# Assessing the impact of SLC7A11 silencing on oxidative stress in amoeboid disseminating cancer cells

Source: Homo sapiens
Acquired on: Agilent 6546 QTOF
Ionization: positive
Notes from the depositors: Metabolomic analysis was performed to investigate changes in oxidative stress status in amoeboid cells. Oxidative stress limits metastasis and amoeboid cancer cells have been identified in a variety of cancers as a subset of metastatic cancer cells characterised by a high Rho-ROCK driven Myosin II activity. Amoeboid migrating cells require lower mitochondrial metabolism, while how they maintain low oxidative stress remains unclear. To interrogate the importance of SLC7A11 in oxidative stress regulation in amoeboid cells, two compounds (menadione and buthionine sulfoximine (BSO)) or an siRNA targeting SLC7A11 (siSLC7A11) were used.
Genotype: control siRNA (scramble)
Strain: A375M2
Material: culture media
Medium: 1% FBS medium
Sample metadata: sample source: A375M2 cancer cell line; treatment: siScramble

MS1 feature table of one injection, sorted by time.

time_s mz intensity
493 121.050 7.8e3
494 317.110 3.4e4
494 180.929 1.8e4
494 117.930 1.2e4
494 647.044 1.1e4
494 158.025 1.1e4
494 287.067 9.9e3
494 471.083 8.8e3
494 477.098 6.5e3
494 197.988 5.7e3
495 358.104 2.4e4
495 118.946 7.8e3
495 669.026 5.8e3
495 248.063 5.6e3
496 293.042 1.4e4
496 394.106 9.4e3
497 236.898 3.8e4
497 218.888 1.0e4
497 258.880 8.1e3
497 410.815 6.1e3
498 116.940 2.9e4
498 258.168 9.9e3
498 233.167 7.3e3
498 118.927 7.0e3
499 428.826 2.3e4
499 144.101 1.8e4
499 246.933 1.0e4
499 302.890 6.3e3
500 298.868 1.5e4
500 152.069 1.3e4
500 610.803 6.2e3
500 597.240 6.0e3
501 141.101 1.2e4
501 156.064 9.4e3
502 510.191 1.4e4
502 510.690 6.2e3
503 136.930 7.7e3
503 102.942 6.5e3
504 281.097 1.6e4
504 413.138 1.5e4
